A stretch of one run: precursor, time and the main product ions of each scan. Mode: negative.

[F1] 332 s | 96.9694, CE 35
# m/z (Th), norm. int.
78.959, 710
79.957, 999

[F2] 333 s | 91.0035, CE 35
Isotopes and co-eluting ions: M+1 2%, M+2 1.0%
# m/z (Th), norm. int.
51.094, 891
53.654, 773
57.317, 984
58.863, 766
64.859, 999
66.222, 802
66.919, 894
73.239, 909

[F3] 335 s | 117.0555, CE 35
# m/z (Th), norm. int.
71.050, 39
73.029, 70
99.925, 999

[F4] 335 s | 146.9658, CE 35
# m/z (Th), norm. int.
61.988, 999
102.932, 42

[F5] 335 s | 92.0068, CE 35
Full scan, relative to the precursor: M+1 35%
# m/z (Th), norm. int.
57.470, 699
58.763, 767
59.891, 774
75.231, 902
89.981, 999

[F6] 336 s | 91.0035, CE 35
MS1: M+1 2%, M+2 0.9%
# m/z (Th), norm. int.
56.307, 889
86.626, 999

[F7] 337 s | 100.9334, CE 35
# m/z (Th), norm. int.
50.648, 438
52.593, 544
55.318, 488
56.260, 441
57.034, 493
60.726, 432
69.731, 527
93.690, 464
100.933, 999

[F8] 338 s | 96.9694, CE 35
# m/z (Th), norm. int.
78.959, 665
79.957, 999

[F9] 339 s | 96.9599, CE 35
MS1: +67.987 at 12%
# m/z (Th), norm. int.
78.959, 330
79.957, 450
96.960, 999

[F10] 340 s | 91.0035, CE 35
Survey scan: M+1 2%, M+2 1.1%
# m/z (Th), norm. int.
51.476, 999
55.820, 835
62.556, 994
67.764, 962
69.298, 885
69.372, 862

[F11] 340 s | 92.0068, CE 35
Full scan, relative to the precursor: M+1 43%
# m/z (Th), norm. int.
51.373, 809
87.377, 999

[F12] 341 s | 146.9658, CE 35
# m/z (Th), norm. int.
61.988, 999
102.932, 30

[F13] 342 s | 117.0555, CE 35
# m/z (Th), norm. int.
71.050, 30
73.029, 66
99.925, 999

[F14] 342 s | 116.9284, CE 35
# m/z (Th), norm. int.
73.029, 71
99.925, 999
116.928, 830

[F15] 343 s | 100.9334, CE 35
# m/z (Th), norm. int.
57.995, 503
81.990, 481
83.931, 527
100.933, 999

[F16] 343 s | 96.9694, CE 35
# m/z (Th), norm. int.
78.959, 708
79.957, 999

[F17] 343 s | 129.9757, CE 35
# m/z (Th), norm. int.
61.988, 999
88.040, 82
100.933, 42

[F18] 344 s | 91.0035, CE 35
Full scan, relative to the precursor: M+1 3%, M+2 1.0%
# m/z (Th), norm. int.
53.407, 752
58.384, 999
67.232, 739
72.077, 750
75.994, 736
88.115, 904

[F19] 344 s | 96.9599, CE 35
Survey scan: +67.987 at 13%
# m/z (Th), norm. int.
78.959, 323
79.957, 466
96.960, 999

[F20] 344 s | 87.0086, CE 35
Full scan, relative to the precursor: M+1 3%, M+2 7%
# m/z (Th), norm. int.
72.042, 227
87.009, 999

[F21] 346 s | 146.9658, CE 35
# m/z (Th), norm. int.
52.081, 36
61.988, 999
102.932, 70
108.988, 31

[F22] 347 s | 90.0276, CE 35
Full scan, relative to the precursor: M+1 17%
# m/z (Th), norm. int.
55.989, 291
58.933, 334
59.968, 290
69.045, 296
71.013, 328
90.027, 999

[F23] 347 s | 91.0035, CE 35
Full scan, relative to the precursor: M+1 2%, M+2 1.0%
# m/z (Th), norm. int.
55.843, 926
72.527, 905
77.985, 999

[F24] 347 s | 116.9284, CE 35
# m/z (Th), norm. int.
73.029, 62
99.925, 999
116.928, 764

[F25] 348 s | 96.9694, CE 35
# m/z (Th), norm. int.
78.959, 651
79.957, 999

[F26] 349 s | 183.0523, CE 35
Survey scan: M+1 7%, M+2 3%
# m/z (Th), norm. int.
82.036, 458
136.894, 558
149.966, 622
149.975, 620
149.984, 999
149.993, 822
150.001, 636
150.009, 566
163.877, 541

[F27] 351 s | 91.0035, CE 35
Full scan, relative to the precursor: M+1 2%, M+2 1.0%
# m/z (Th), norm. int.
51.527, 998
55.209, 903
64.545, 999
66.618, 881

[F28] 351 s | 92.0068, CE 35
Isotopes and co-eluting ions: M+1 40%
# m/z (Th), norm. int.
64.699, 999

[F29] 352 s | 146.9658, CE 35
# m/z (Th), norm. int.
61.988, 999
102.932, 43

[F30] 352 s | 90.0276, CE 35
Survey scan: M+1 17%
# m/z (Th), norm. int.
53.220, 294
53.877, 256
54.200, 285
55.797, 303
57.754, 292
58.842, 278
88.195, 316
90.028, 999

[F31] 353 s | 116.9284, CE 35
# m/z (Th), norm. int.
73.029, 72
99.925, 999
116.928, 778

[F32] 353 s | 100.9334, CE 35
# m/z (Th), norm. int.
59.769, 599
66.411, 559
75.782, 563
84.600, 502
90.685, 561
100.933, 999

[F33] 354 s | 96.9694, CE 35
# m/z (Th), norm. int.
78.959, 779
79.957, 999

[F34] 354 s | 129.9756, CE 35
# m/z (Th), norm. int.
61.988, 999
88.040, 77

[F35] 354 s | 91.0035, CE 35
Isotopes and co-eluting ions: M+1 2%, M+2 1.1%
# m/z (Th), norm. int.
52.761, 878
55.856, 999
57.322, 919
62.734, 817
66.597, 931
69.586, 840
71.050, 869

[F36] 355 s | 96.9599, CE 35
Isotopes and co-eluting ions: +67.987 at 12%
# m/z (Th), norm. int.
78.959, 352
79.957, 465
96.960, 999

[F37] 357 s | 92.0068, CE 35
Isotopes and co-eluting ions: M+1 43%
# m/z (Th), norm. int.
51.124, 787
57.971, 999
74.818, 846

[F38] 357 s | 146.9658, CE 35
# m/z (Th), norm. int.
61.988, 999
102.932, 50

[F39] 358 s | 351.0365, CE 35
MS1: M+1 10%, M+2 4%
# m/z (Th), norm. int.
61.988, 999

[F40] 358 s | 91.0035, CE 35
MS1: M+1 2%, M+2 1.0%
# m/z (Th), norm. int.
52.906, 894
60.999, 985
85.488, 999

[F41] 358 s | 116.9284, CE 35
# m/z (Th), norm. int.
73.029, 68
99.925, 999
116.928, 802

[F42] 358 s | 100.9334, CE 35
# m/z (Th), norm. int.
69.892, 321
80.079, 327
83.931, 417
100.933, 999

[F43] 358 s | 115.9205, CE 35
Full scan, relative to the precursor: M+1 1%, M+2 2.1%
# m/z (Th), norm. int.
64.069, 70
72.045, 66
99.925, 999
115.920, 903

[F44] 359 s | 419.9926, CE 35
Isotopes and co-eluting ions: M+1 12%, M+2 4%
# m/z (Th), norm. int.
100.933, 999
130.944, 370

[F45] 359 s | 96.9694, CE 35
# m/z (Th), norm. int.
78.959, 685
79.957, 999

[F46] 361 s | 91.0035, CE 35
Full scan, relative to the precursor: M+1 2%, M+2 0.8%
# m/z (Th), norm. int.
50.388, 862
52.832, 879
53.636, 970
53.816, 938
58.211, 999
61.519, 824
76.743, 834
77.570, 878
85.460, 820
86.013, 854
88.048, 913

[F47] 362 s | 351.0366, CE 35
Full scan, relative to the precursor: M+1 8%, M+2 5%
# m/z (Th), norm. int.
61.988, 999

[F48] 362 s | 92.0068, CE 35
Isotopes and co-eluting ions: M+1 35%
# m/z (Th), norm. int.
51.695, 853
61.297, 781
61.749, 818
71.097, 867
76.837, 999
77.416, 958
78.339, 719
78.341, 815
79.443, 847
80.389, 829
82.279, 747
88.288, 849

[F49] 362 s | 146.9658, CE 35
# m/z (Th), norm. int.
61.988, 999
102.932, 51

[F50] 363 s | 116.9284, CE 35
# m/z (Th), norm. int.
73.029, 73
99.925, 999
116.928, 807

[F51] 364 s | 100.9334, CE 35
# m/z (Th), norm. int.
50.971, 322
57.034, 428
83.930, 645
100.933, 999

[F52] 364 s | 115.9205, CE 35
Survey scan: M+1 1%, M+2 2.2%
# m/z (Th), norm. int.
69.079, 59
97.931, 83
99.925, 999
115.920, 836

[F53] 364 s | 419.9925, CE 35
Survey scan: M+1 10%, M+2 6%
# m/z (Th), norm. int.
100.933, 999
130.944, 356

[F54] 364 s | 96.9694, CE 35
# m/z (Th), norm. int.
78.959, 694
79.957, 999

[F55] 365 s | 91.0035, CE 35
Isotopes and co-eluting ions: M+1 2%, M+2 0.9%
# m/z (Th), norm. int.
58.031, 898
59.934, 892
62.811, 999
83.429, 978

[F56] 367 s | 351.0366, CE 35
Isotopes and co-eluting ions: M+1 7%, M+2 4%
# m/z (Th), norm. int.
61.988, 999

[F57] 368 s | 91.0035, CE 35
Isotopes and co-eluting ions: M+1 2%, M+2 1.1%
# m/z (Th), norm. int.
51.876, 850
52.334, 916
68.270, 991
71.074, 999
88.725, 933

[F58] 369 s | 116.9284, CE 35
# m/z (Th), norm. int.
73.029, 66
99.925, 999
116.928, 728

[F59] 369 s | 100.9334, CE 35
# m/z (Th), norm. int.
57.034, 561
83.931, 793
100.933, 999

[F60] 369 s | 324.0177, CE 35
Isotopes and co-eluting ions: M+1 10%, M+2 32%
# m/z (Th), norm. int.
52.810, 102
58.643, 100
60.354, 106
61.246, 84
61.545, 111
61.715, 83
78.959, 155
89.282, 107
173.176, 95
173.539, 999

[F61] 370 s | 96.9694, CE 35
# m/z (Th), norm. int.
78.959, 708
79.957, 999

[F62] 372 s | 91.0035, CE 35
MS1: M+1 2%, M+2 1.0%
# m/z (Th), norm. int.
52.575, 922
57.715, 999
85.214, 872

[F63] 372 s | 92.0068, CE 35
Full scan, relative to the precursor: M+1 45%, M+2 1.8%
# m/z (Th), norm. int.
50.745, 939
51.588, 888
52.413, 799
60.321, 999
61.569, 858
62.797, 941
63.340, 866
64.281, 916
70.059, 848
78.254, 967
80.461, 862
85.269, 880

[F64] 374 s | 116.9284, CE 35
# m/z (Th), norm. int.
73.029, 64
99.925, 999
116.928, 775

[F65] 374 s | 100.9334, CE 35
# m/z (Th), norm. int.
70.026, 334
76.965, 311
100.933, 999

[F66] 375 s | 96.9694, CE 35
# m/z (Th), norm. int.
78.959, 669
79.957, 999

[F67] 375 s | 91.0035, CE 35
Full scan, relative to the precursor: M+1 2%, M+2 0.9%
# m/z (Th), norm. int.
53.905, 843
55.884, 899
57.377, 873
62.499, 839
62.756, 976
63.584, 999
74.322, 865
86.825, 767

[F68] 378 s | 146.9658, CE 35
# m/z (Th), norm. int.
61.988, 999

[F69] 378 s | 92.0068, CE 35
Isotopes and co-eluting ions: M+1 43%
# m/z (Th), norm. int.
58.189, 929
62.556, 983
62.837, 899
64.101, 999
76.207, 972

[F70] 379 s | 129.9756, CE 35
# m/z (Th), norm. int.
61.988, 999
88.040, 69

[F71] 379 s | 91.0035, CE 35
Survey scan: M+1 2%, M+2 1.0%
# m/z (Th), norm. int.
55.320, 863
59.484, 756
73.960, 840
83.305, 999

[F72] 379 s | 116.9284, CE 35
# m/z (Th), norm. int.
73.029, 75
99.925, 999
116.928, 801

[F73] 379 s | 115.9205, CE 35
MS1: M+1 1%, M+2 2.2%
# m/z (Th), norm. int.
90.892, 61
97.931, 101
99.925, 999
115.920, 683

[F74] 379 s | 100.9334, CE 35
# m/z (Th), norm. int.
51.561, 954
61.532, 859
96.104, 827
100.933, 999

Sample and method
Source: Homo sapiens
Instrument: Thermo Fusion Tribrid Orbitrap
Study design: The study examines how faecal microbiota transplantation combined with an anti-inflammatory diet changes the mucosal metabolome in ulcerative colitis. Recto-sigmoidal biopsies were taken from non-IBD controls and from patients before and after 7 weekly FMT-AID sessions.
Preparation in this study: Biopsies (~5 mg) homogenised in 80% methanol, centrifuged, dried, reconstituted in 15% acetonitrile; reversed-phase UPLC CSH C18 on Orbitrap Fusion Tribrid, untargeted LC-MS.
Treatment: none (non-IBD control)
Clinical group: non-IBD control
Material: colon biopsy
Sample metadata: sample source: Biopsy
Title: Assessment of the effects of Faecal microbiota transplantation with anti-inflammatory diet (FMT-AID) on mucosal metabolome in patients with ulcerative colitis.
